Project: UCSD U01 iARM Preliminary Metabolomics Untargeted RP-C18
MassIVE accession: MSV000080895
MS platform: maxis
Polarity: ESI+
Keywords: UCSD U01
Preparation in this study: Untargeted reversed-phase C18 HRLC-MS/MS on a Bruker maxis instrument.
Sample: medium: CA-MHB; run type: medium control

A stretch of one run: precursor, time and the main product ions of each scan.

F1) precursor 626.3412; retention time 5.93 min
624.030 | 40 / 623.115 | 5 / 623.032 | 100 / 622.027 | 8 / 559.020 | 5 /
542.012 | 5 / 541.005 | 11 / 540.000 | 7 / 479.998 | 7 / 478.984 | 3 /
477.986 | 4 / 458.982 | 5 / 415.975 | 6 / 394.968 | 6 / 393.973 | 7 /
371.955 | 3 / 360.186 | 4 / 351.956 | 4 / 344.180 | 4 / 342.173 | 4 /
333.954 | 3 / 326.200 | 3 / 314.195 | 4 / 298.191 | 7 / 292.934 | 4 /
287.948 | 4 / 283.126 | 5 / 271.929 | 4 / 263.138 | 3 / 247.934 | 4 /
230.156 | 3 / 229.154 | 11 / 229.116 | 4 / 227.102 | 5 / 211.141 | 4 /
183.151 | 8

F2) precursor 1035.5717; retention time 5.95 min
1033.605 | 9 / 1032.611 | 15 / 933.542 | 7 / 926.489 | 6 / 848.446 | 9 /
830.440 | 10 / 829.447 | 6 / 828.433 | 22 / 827.423 | 19 / 806.466 | 8 /
712.316 | 6 / 687.416 | 6 / 640.350 | 6 / 639.344 | 6 / 638.347 | 17 /
621.349 | 6 / 601.327 | 7 / 584.327 | 13 / 583.326 | 26 / 537.298 | 14 /
519.290 | 7 / 488.270 | 7 / 455.266 | 13 / 409.245 | 10 / 391.237 | 7 /
355.157 | 9 / 344.180 | 11 / 342.180 | 25 / 332.158 | 6 / 314.193 | 7 /
308.193 | 13 / 246.117 | 20 / 245.112 | 100 / 227.099 | 9 / 209.094 | 9 /
167.115 | 8

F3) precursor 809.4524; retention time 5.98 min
792.443 | 25 / 791.439 | 53 / 679.837 | 10 / 670.529 | 10 / 622.028 | 11 /
598.307 | 13 / 580.753 | 10 / 549.325 | 22 / 548.323 | 49 / 520.328 | 15 /
459.265 | 10 / 440.248 | 21 / 394.165 | 11 / 370.205 | 16 / 360.193 | 15 /
352.202 | 16 / 344.177 | 13 / 342.219 | 16 / 329.223 | 10 / 325.215 | 13 /
324.205 | 35 / 293.184 | 19 / 252.127 | 11 / 251.175 | 10 / 245.133 | 20 /
244.129 | 100 / 229.154 | 24 / 227.105 | 13 / 216.107 | 10 / 215.133 | 14 /
211.179 | 15 / 195.107 | 12 / 158.057 | 10 / 147.079 | 18 / 140.069 | 10 /
119.102 | 10

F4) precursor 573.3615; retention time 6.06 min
458.904 | 6 / 419.837 | 6 / 403.067 | 7 / 394.678 | 6 / 389.663 | 7 /
382.185 | 6 / 345.218 | 18 / 320.926 | 6 / 319.091 | 6 / 318.225 | 23 /
317.266 | 13 / 317.220 | 100 / 314.203 | 8 / 285.056 | 6 / 250.098 | 6 /
248.078 | 6 / 233.160 | 9 / 230.159 | 8 / 229.289 | 6 / 229.154 | 59 /
228.084 | 6 / 217.132 | 8 / 205.142 | 21 / 204.138 | 84 / 202.976 | 6 /
197.164 | 6 / 196.080 | 6 / 183.150 | 10 / 181.133 | 6 / 156.092 | 6 /
155.119 | 6 / 154.161 | 37 / 130.117 | 7 / 121.062 | 6 / 110.074 | 7 /
90.062 | 6

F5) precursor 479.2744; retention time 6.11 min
429.142 | 16 / 409.164 | 20 / 399.204 | 22 / 383.223 | 23 / 380.903 | 16 /
372.220 | 18 / 347.708 | 16 / 340.229 | 35 / 331.201 | 100 / 304.208 | 39 /
303.206 | 46 / 302.163 | 15 / 267.145 | 17 / 266.035 | 16 / 261.079 | 16 /
250.171 | 17 / 245.126 | 24 / 240.229 | 20 / 239.169 | 29 / 229.156 | 65 /
218.135 | 30 / 217.132 | 40 / 215.138 | 58 / 211.179 | 26 / 211.142 | 25 /
204.173 | 16 / 204.139 | 45 / 183.148 | 17 / 176.109 | 18 / 173.982 | 17 /
140.145 | 57 / 137.085 | 18 / 121.064 | 16 / 117.074 | 17 / 103.987 | 16 /
83.065 | 15

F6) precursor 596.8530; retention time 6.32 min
584.324 | 28 / 583.327 | 61 / 556.330 | 17 / 538.312 | 14 / 472.286 | 26 /
455.261 | 38 / 428.281 | 13 / 427.265 | 24 / 364.257 | 17 / 358.212 | 14 /
344.180 | 71 / 343.182 | 16 / 342.179 | 100 / 268.214 | 22 / 267.204 | 23 /
261.162 | 14 / 247.127 | 22 / 246.135 | 17 / 245.129 | 21 / 239.212 | 75 /
229.152 | 16 / 229.119 | 30 / 227.102 | 62 / 217.162 | 21 / 217.132 | 18 /
212.143 | 18 / 209.092 | 16 / 199.106 | 60 / 195.111 | 26 / 193.104 | 15 /
167.121 | 20 / 155.085 | 13 / 140.147 | 40 / 126.058 | 18 / 120.083 | 22 /
86.097 | 25

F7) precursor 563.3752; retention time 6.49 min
563.375 | 100 / 556.340 | 3 / 551.264 | 3 / 543.803 | 3 / 543.265 | 3 /
535.569 | 3 / 530.795 | 2 / 519.847 | 3 / 505.104 | 3 / 464.936 | 2 /
464.482 | 3 / 448.391 | 3 / 447.364 | 3 / 445.919 | 3 / 425.854 | 3 /
398.967 | 4 / 395.796 | 3 / 391.057 | 3 / 378.718 | 3 / 372.849 | 3 /
344.192 | 5 / 273.127 | 3 / 269.154 | 2 / 267.243 | 3 / 265.005 | 3 /
260.167 | 3 / 245.130 | 4 / 243.134 | 3 / 229.148 | 7 / 227.105 | 3 /
218.123 | 3 / 217.134 | 3 / 199.112 | 2 / 126.052 | 3 / 121.102 | 3 /
118.087 | 3

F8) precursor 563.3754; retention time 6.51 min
563.375 | 100 / 538.909 | 3 / 505.198 | 4 / 456.263 | 4 / 455.273 | 6 /
445.264 | 4 / 444.996 | 3 / 431.765 | 4 / 416.925 | 3 / 392.214 | 6 /
377.308 | 3 / 322.149 | 4 / 301.000 | 4 / 295.164 | 6 / 284.898 | 4 /
273.137 | 4 / 269.078 | 4 / 245.169 | 4 / 245.128 | 11 / 239.235 | 4 /
230.142 | 4 / 229.123 | 5 / 227.104 | 4 / 217.128 | 5 / 214.148 | 4 /
211.969 | 4 / 209.088 | 6 / 170.115 | 3 / 167.820 | 3 / 155.072 | 4 /
151.979 | 4 / 146.997 | 3 / 128.952 | 4 / 110.071 | 4 / 99.109 | 5 /
84.050 | 4

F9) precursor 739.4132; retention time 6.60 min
608.210 | 9 / 554.185 | 9 / 551.749 | 10 / 547.690 | 10 / 527.804 | 9 /
456.832 | 9 / 440.296 | 9 / 439.293 | 14 / 430.749 | 9 / 401.994 | 9 /
400.191 | 11 / 398.181 | 25 / 339.177 | 11 / 337.275 | 9 / 301.127 | 48 /
273.135 | 54 / 266.207 | 10 / 249.907 | 11 / 245.128 | 13 / 230.153 | 35 /
229.154 | 100 / 226.113 | 9 / 219.110 | 9 / 212.148 | 12 / 211.146 | 25 /
207.057 | 9 / 206.055 | 11 / 188.055 | 8 / 184.148 | 11 / 183.149 | 38 /
148.897 | 9 / 148.112 | 10 / 140.177 | 9 / 134.019 | 12 / 109.108 | 9 /
70.996 | 13

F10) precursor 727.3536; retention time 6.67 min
723.833 | 7 / 706.983 | 8 / 644.012 | 10 / 545.784 | 7 / 499.242 | 10 /
499.207 | 28 / 465.807 | 10 / 403.156 | 17 / 402.156 | 44 / 376.162 | 12 /
375.158 | 21 / 374.161 | 100 / 366.272 | 12 / 362.202 | 9 / 360.188 | 11 /
357.236 | 9 / 335.838 | 7 / 327.207 | 9 / 326.208 | 35 / 323.209 | 8 /
312.917 | 8 / 308.080 | 10 / 239.211 | 8 / 230.106 | 8 / 229.151 | 10 /
229.115 | 8 / 217.167 | 7 / 211.143 | 73 / 211.058 | 7 / 184.151 | 8 /
183.149 | 43 / 179.161 | 7 / 126.132 | 8 / 117.083 | 10 / 116.070 | 21 /
101.082 | 9

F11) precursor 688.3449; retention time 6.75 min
668.812 | 4 / 635.347 | 4 / 602.057 | 4 / 461.203 | 5 / 460.197 | 19 /
458.282 | 4 / 377.207 | 4 / 364.148 | 17 / 363.144 | 54 / 336.152 | 15 /
335.194 | 10 / 335.150 | 100 / 327.210 | 6 / 326.206 | 28 / 315.161 | 4 /
291.034 | 4 / 287.110 | 4 / 279.081 | 5 / 269.070 | 11 / 268.071 | 34 /
250.063 | 14 / 229.154 | 5 / 213.150 | 4 / 212.147 | 7 / 211.145 | 67 /
210.891 | 4 / 205.151 | 4 / 201.029 | 4 / 196.832 | 4 / 184.151 | 19 /
183.149 | 62 / 175.977 | 4 / 162.920 | 4 / 144.977 | 4 / 116.072 | 21 /
103.070 | 4

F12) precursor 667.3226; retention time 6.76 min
665.454 | 8 / 665.056 | 9 / 631.115 | 8 / 623.031 | 7 / 622.039 | 24 /
613.008 | 11 / 611.036 | 7 / 579.308 | 8 / 542.954 | 8 / 538.286 | 7 /
509.743 | 8 / 507.188 | 8 / 475.991 | 9 / 446.721 | 7 / 407.152 | 7 /
404.733 | 8 / 400.911 | 10 / 363.069 | 7 / 310.871 | 8 / 292.107 | 56 /
265.111 | 11 / 264.113 | 100 / 264.012 | 8 / 245.137 | 8 / 235.215 | 10 /
229.157 | 7 / 228.865 | 7 / 213.064 | 7 / 211.122 | 7 / 210.066 | 7 /
195.056 | 7 / 189.221 | 7 / 185.071 | 10 / 167.065 | 7 / 115.003 | 7 /
61.959 | 7
